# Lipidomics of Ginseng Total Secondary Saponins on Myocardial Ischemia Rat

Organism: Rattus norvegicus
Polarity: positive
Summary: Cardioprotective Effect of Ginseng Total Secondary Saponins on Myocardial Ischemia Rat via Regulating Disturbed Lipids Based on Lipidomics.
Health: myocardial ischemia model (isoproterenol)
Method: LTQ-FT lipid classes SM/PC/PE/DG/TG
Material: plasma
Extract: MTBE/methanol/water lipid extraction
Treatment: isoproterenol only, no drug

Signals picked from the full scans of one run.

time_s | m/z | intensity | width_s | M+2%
1197 | 896.771 | 8.0e3 | 9 | -
1197 | 740.521 | 6.8e3 | 11 | -
1199 | 566.381 | 7.2e3 | 17 | -
1200 | 425.215 | 1.4e4 | 36 | -
1200 | 900.802 | 7.6e3 | 8 | -
1206 | 425.214 | 8.8e3 | 6 | -
1207 | 995.974 | 5.2e4 | 10 | 27
1210 | 990.944 | 1.1e4 | 9 | -
1213 | 794.602 | 7.5e3 | 33 | -
1228 | 921.773 | 1.1e4 | 6 | -
1234 | 923.790 | 9.1e3 | 20 | -
1234 | 577.519 | 8.5e3 | 45 | -
1234 | 740.519 | 7.5e3 | 7 | -
1235 | 803.543 | 6.8e3 | 28 | -
1253 | 923.790 | 7.8e3 | 27 | -
1255 | 896.770 | 1.1e4 | 21 | -
1256 | 767.562 | 8.5e3 | 9 | -
1256 | 794.603 | 7.6e3 | 19 | -
1269 | 834.601 | 7.2e3 | 19 | -
1270 | 681.518 | 8.4e3 | 26 | -
1271 | 900.802 | 6.9e3 | 23 | -
1273 | 577.519 | 1.1e4 | 11 | -
1278 | 806.569 | 8.5e3 | 43 | -
1289 | 690.617 | 7.9e3 | 8 | -
1292 | 923.789 | 7.7e3 | 8 | -
1305 | 696.538 | 1.2e4 | 10 | -
1312 | 834.600 | 7.3e3 | 14 | -
1327 | 806.569 | 7.5e3 | 28 | -
1333 | 703.500 | 7.5e3 | 7 | -
1340 | 794.602 | 7.3e3 | 31 | -
1347 | 413.266 | 9.3e3 | 25 | -
1375 | 794.602 | 7.0e3 | 20 | -
1378 | 876.803 | 9.0e3 | 38 | -
1379 | 425.215 | 1.4e4 | 46 | -
1379 | 806.569 | 7.6e3 | 31 | -
1380 | 803.543 | 7.8e3 | 84 | -
1385 | 896.770 | 1.0e4 | 29 | -
